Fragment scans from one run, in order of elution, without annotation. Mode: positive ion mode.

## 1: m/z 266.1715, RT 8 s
mass/charge | Abund
107.9751 | 20
115.0745 | 24
122.0310 | 18
149.0231 | 229
150.0266 | 285
165.0034 | 93
192.0814 | 26
206.0856 | 37
266.1709 | 1000

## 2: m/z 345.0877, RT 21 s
mass/charge | Abund
110.0572 | 53
152.0666 | 1000
255.0845 | 87
256.0923 | 67
257.1014 | 59
299.0741 | 102
301.0898 | 103
317.0840 | 69
328.0940 | 187
328.1971 | 83

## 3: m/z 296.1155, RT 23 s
mass/charge | Abund
96.9222 | 222
98.9184 | 109
104.1069 | 219
112.8956 | 127
114.8927 | 1000
116.8897 | 434
136.9371 | 86
137.9449 | 77
236.9906 | 367
238.8788 | 80

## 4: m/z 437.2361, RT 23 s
mass/charge | Abund
114.8920 | 55
116.8908 | 30
272.8210 | 41
278.9007 | 31
281.0118 | 23
294.8709 | 36
354.8811 | 26
355.1283 | 35
377.1220 | 36
437.2348 | 1000

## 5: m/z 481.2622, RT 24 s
mass/charge | Abund
136.9394 | 1000
202.9684 | 60
218.9422 | 688
234.9160 | 191
284.9724 | 69
300.9459 | 607
316.9199 | 656
382.9495 | 99
398.9231 | 94
481.2602 | 72

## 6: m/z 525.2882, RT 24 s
mass/charge | Abund
114.8925 | 325
136.9388 | 114
262.9243 | 165
278.8980 | 444
284.9714 | 148
360.9029 | 160
360.9576 | 216
426.9274 | 118
442.9044 | 199
525.2855 | 1000

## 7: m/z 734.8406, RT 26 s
mass/charge | Abund
276.9011 | 178
292.8755 | 781
316.9199 | 204
456.8818 | 374
472.8558 | 284
538.8837 | 198
554.8585 | 510
570.8325 | 175
636.8625 | 352
734.8414 | 1000

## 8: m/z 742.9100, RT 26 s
mass/charge | Abund
218.9422 | 289
300.9459 | 663
316.9198 | 450
398.9233 | 212
464.9522 | 409
480.9260 | 541
562.9288 | 779
578.9033 | 459
644.9322 | 269
742.9097 | 1000

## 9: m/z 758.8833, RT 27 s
mass/charge | Abund
218.9426 | 262
300.9463 | 426
316.9201 | 628
398.9232 | 235
480.9264 | 583
496.9004 | 269
562.9294 | 304
578.9039 | 750
660.9068 | 325
758.8846 | 1000

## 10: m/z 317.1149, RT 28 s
mass/charge | Abund
136.9397 | 1000
218.9424 | 391
234.9165 | 166
317.1150 | 172

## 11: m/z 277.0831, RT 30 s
mass/charge | Abund
91.0537 | 15
96.9253 | 20
112.8952 | 238
115.0406 | 17
136.9401 | 22
149.0208 | 19
157.0486 | 101
203.0919 | 60
221.1128 | 25
277.0822 | 1000

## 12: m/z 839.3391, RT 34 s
mass/charge | Abund
425.1359 | 323
453.1676 | 1000
839.3416 | 126

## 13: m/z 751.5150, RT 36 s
mass/charge | Abund
376.2586 | 1000
437.1927 | 230
751.5108 | 318

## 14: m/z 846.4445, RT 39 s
mass/charge | Abund
119.0852 | 134
281.1378 | 73
415.2114 | 1000
432.2383 | 549
846.4433 | 202

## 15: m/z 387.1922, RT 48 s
mass/charge | Abund
175.0144 | 423
231.0766 | 61
275.0677 | 103
314.1228 | 51
331.1306 | 1000
370.1856 | 71
387.1936 | 841

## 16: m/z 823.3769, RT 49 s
mass/charge | Abund
409.1751 | 225
437.1938 | 1000
823.3802 | 453

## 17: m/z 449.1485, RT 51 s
mass/charge | Abund
260.9914 | 83
337.0233 | 488
393.0860 | 1000
449.1489 | 788

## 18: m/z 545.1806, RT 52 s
mass/charge | Abund
425.1465 | 54
489.1181 | 1000
545.1807 | 833

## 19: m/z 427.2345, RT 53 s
mass/charge | Abund
59.0622 | 293
119.0856 | 211
262.9809 | 198
283.1763 | 67
284.1727 | 53
344.9837 | 224
391.3232 | 65
409.3056 | 78
410.3217 | 75
427.2381 | 1000

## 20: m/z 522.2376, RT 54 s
mass/charge | Abund
260.9918 | 58
337.0229 | 114
393.0858 | 411
449.1490 | 1000
505.2151 | 81
522.2384 | 126

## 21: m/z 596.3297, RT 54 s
mass/charge | Abund
184.0724 | 275
230.2482 | 29
340.1205 | 47
411.2069 | 43
438.1950 | 47
451.2318 | 80
535.1604 | 45
536.1663 | 159
579.2578 | 99
596.3373 | 1000

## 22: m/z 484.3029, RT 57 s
mass/charge | Abund
88.1122 | 640
403.3558 | 149
411.0954 | 32
413.3412 | 87
431.3503 | 183
449.3612 | 203
467.1573 | 63
467.3444 | 34
467.3733 | 171
484.3060 | 1000

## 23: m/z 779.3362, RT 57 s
mass/charge | Abund
365.1343 | 622
381.1084 | 103
437.1929 | 1000
779.3441 | 296

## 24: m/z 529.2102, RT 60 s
mass/charge | Abund
409.1747 | 149
473.1463 | 1000
529.2072 | 485

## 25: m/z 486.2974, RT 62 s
mass/charge | Abund
88.1131 | 331
387.3562 | 40
401.1216 | 30
415.3548 | 72
433.3659 | 145
451.3742 | 96
469.1875 | 120
469.2609 | 44
469.3836 | 98
486.2968 | 1000

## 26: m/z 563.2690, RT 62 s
mass/charge | Abund
59.0614 | 1000
59.0708 | 182
184.0740 | 334
185.0807 | 335
217.1012 | 181
311.1548 | 325
460.1869 | 132
503.2330 | 828
503.3146 | 897

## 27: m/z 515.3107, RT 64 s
mass/charge | Abund
59.0618 | 86
59.0680 | 39
119.0842 | 70
241.1061 | 53
351.0961 | 80
367.2855 | 65
416.2140 | 87
497.3579 | 114
498.2488 | 57
515.3162 | 1000

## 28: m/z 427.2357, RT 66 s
mass/charge | Abund
59.0626 | 362
119.0876 | 79
262.9790 | 144
293.1347 | 53
329.1176 | 84
344.9817 | 198
383.2412 | 45
385.1762 | 76
409.3037 | 109
427.2368 | 1000

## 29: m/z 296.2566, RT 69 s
mass/charge | Abund
149.0219 | 492
205.0834 | 114
279.1588 | 79
279.1750 | 25
279.2313 | 25
296.2549 | 1000

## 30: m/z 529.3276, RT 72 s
mass/charge | Abund
59.0617 | 47
184.0731 | 89
340.2910 | 71
470.2039 | 260
473.1400 | 51
494.3896 | 22
511.3028 | 29
512.4016 | 37
516.3082 | 24
529.3282 | 1000

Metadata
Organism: Homo sapiens
Material: cells
Method: QTOF positive mode
Time: 24 h
Genotype: GCKR wild type overexpression
Treatment: oleic acid
Strain: Huh7 Lok cell line
Medium: delipidated serum DMEM
Dose: 200 uM
Title: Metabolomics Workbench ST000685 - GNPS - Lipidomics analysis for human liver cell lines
